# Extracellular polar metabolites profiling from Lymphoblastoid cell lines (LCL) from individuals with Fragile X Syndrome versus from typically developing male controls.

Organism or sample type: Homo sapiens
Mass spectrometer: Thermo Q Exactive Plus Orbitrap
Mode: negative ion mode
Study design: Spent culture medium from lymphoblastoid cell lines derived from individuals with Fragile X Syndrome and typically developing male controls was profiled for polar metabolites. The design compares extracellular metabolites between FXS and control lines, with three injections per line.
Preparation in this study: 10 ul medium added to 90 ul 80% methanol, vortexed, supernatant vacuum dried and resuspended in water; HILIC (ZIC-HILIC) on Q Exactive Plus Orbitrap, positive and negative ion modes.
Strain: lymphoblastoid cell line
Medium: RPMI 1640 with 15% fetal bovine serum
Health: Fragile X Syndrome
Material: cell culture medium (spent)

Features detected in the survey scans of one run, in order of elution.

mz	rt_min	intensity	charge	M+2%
310.902	7.56	1.2e5	-	-
151.050	7.56	1.2e5	-	-
156.056	7.56	1.2e5	-	-
212.094	7.56	1.2e5	-	-
138.030	7.56	1.1e5	-	-
112.014	7.56	1.0e5	-	-
364.889	7.56	9.9e4	-	-
135.019	7.56	9.6e4	-	-
223.073	7.56	9.6e4	-	-
100.925	7.56	9.2e4	-	-
158.071	7.56	7.9e4	-	-
249.024	7.56	6.5e4	-	-
370.869	7.56	6.5e4	1	-
97.930	7.56	5.8e4	-	-
312.751	7.56	5.4e4	-	-
283.131	7.56	5.0e4	-	-
182.861	7.59	3.3e5	-	-
134.864	7.59	3.2e5	-	-
78.958	7.59	2.1e5	-	-
246.057	7.59	2.1e5	-	-
136.862	7.59	2.0e5	-	-
343.928	7.59	1.9e5	-	-
145.061	7.59	1.8e5	-	-
286.048	7.59	1.8e5	-	-
134.883	7.59	1.6e5	-	-
116.034	7.59	1.6e5	-	-
160.062	7.59	1.5e5	-	-
164.046	7.59	1.5e5	-	-
206.071	7.59	1.4e5	-	-
151.062	7.59	1.3e5	-	-
181.856	7.59	1.2e5	-	-
140.045	7.59	1.1e5	-	-
204.088	7.59	9.6e4	-	-
286.880	7.59	8.7e4	-	-
146.054	7.59	7.9e4	-	-
150.888	7.59	7.8e4	-	-
244.067	7.59	7.7e4	-	-
366.886	7.59	7.1e4	-	-
308.952	7.59	6.7e4	-	-
288.877	7.59	6.5e4	-	-
240.871	7.59	6.4e4	-	-
268.050	7.59	5.4e4	-	-
177.041	7.59	5.2e4	-	-
330.919	7.59	4.9e4	-	-
179.859	7.61	2.9e5	-	-
363.023	7.61	2.7e5	1	5
228.064	7.61	2.5e5	-	-
96.921	7.61	2.3e5	-	-
370.140	7.61	2.0e5	-	-
150.886	7.61	1.3e5	-	-
270.798	7.61	9.2e4	-	-
230.061	7.61	9.1e4	-	-
176.046	7.61	8.3e4	-	-
292.892	7.61	8.1e4	-	-
154.874	7.61	6.5e4	-	-
230.986	7.61	5.8e4	-	-
306.951	7.61	5.7e4	-	-
475.111	7.62	7.1e4	1	-
441.000	7.62	4.9e4	1	-
146.862	7.64	4.2e5	-	-
170.828	7.64	2.8e5	-	-
155.910	7.64	2.7e5	-	-
338.929	7.64	2.7e5	-	-
288.909	7.64	2.6e5	-	-
277.051	7.64	2.3e5	-	-
112.984	7.64	2.1e5	-	-
88.003	7.64	2.1e5	-	-
157.907	7.64	1.9e5	-	-
152.883	7.64	1.5e5	-	-
268.801	7.64	1.4e5	-	-
287.912	7.64	9.9e4	-	-
284.125	7.64	9.8e4	-	-
346.891	7.64	9.6e4	-	-
272.883	7.64	8.8e4	-	-
89.050	7.64	8.6e4	-	-
399.131	7.64	7.7e4	1	-
248.054	7.64	7.4e4	-	-
362.027	7.64	7.0e4	-	-
348.927	7.64	6.9e4	-	-
279.089	7.64	6.9e4	-	-
128.009	7.64	6.6e4	-	-
313.041	7.64	6.5e4	-	-
116.003	7.64	5.9e4	-	-
346.879	7.64	5.4e4	-	-
266.039	7.64	5.3e4	-	-
304.951	7.64	4.6e4	-	-
209.066	7.66	4.0e5	-	-
344.928	7.66	3.8e5	-	-
129.037	7.66	3.6e5	-	-
134.888	7.66	2.7e5	-	-
170.832	7.66	1.6e5	-	-
263.089	7.66	8.2e4	-	-
266.804	7.66	8.1e4	-	-
239.115	7.66	7.9e4	-	-
474.114	7.66	4.8e4	-	-
342.927	7.66	2.7e5	-	-
280.104	7.66	1.6e5	-	-
250.093	7.66	1.3e5	-	-
318.010	7.66	5.5e4	-	-
326.065	7.68	4.3e5	1	39
341.929	7.68	2.7e5	-	-
134.899	7.68	2.6e5	-	-
340.927	7.68	2.4e5	-	-
319.007	7.68	2.3e5	1	38
204.800	7.68	1.9e5	-	-
178.050	7.68	1.4e5	-	-
142.050	7.68	1.3e5	-	-
171.831	7.68	1.2e5	-	-
346.930	7.68	1.2e5	-	-
236.804	7.68	1.2e5	-	-
134.843	7.68	7.9e4	-	-
88.996	7.68	7.6e4	-	-
260.114	7.68	7.3e4	-	-
182.046	7.68	6.8e4	-	-
344.979	7.68	6.6e4	-	-
344.914	7.68	5.3e4	-	-
234.099	7.68	5.3e4	-	-
473.955	7.68	5.2e4	-	-
473.095	7.68	5.2e4	-	-
345.926	7.68	5.2e4	-	-
261.134	7.68	4.9e4	-	-
341.913	7.69	8.0e4	-	-
338.912	7.69	7.7e4	-	-
471.955	7.69	7.0e4	-	-
187.062	7.71	3.5e5	-	-
136.897	7.71	3.4e5	-	-
89.026	7.71	2.3e5	-	-
236.799	7.71	2.2e5	-	-
154.868	7.71	2.1e5	-	-
169.834	7.71	2.0e5	-	-
200.093	7.71	1.9e5	-	-
231.803	7.71	1.6e5	-	-
191.056	7.71	1.6e5	-	-
342.913	7.71	1.6e5	-	-
156.865	7.71	1.5e5	-	-
340.912	7.71	1.2e5	-	-
234.798	7.71	1.1e5	-	-
339.913	7.71	1.1e5	-	-
191.093	7.71	1.1e5	-	-
176.046	7.71	1.0e5	-	-
134.071	7.71	9.0e4	-	-
137.046	7.71	8.7e4	-	-
158.081	7.71	8.7e4	-	-
336.914	7.71	8.6e4	-	-
152.871	7.71	8.6e4	-	-
235.800	7.71	8.0e4	-	-
172.842	7.71	6.9e4	-	-
254.105	7.71	5.6e4	-	-
468.956	7.71	5.3e4	-	-
469.954	7.71	4.9e4	-	-
244.985	7.71	4.8e4	-	-
198.078	7.73	4.5e5	-	-
195.810	7.73	4.1e5	-	-
213.089	7.73	2.8e5	-	-
119.024	7.73	2.8e5	-	-
134.888	7.73	2.7e5	-	-
161.082	7.73	2.3e5	-	-
183.067	7.73	2.3e5	-	-
199.804	7.73	2.2e5	-	-
157.862	7.73	2.1e5	-	-
174.066	7.73	1.9e5	-	-
203.093	7.73	1.8e5	-	-
89.013	7.73	1.7e5	-	-
237.089	7.73	1.6e5	-	-
155.035	7.73	1.5e5	-	-
119.060	7.73	1.5e5	-	-
213.078	7.73	1.5e5	-	-
205.072	7.73	1.5e5	-	-
142.040	7.73	1.3e5	-	-
158.035	7.73	1.2e5	-	-
108.055	7.73	1.2e5	-	-
224.094	7.73	1.1e5	-	-
180.988	7.73	1.1e5	-	-
164.082	7.73	1.1e5	-	-
240.089	7.73	9.3e4	-	-
230.067	7.73	8.4e4	-	-
89.050	7.73	8.3e4	-	-
263.105	7.73	7.9e4	-	-
222.078	7.73	7.9e4	-	-
151.873	7.73	7.7e4	-	-
103.039	7.73	7.7e4	-	-
276.057	7.73	7.4e4	-	-
97.057	7.73	6.8e4	-	-
231.100	7.73	5.5e4	-	-
184.960	7.73	5.2e4	-	-
236.094	7.73	5.1e4	-	-
227.094	7.73	5.0e4	-	-
249.089	7.73	4.8e4	-	-
268.095	7.73	4.8e4	-	-
235.073	7.73	4.8e4	-	-
250.085	7.73	4.7e4	-	-
296.127	7.73	4.7e4	-	-
187.097	7.76	1.6e5	-	-
160.062	7.76	1.1e5	-	-
366.058	7.76	5.9e4	-	-
245.924	7.76	5.8e4	-	-
248.582	7.76	5.6e4	-	-
257.819	7.76	6.9e4	-	-
132.867	7.78	3.1e5	-	-
298.070	7.78	2.3e5	1	24
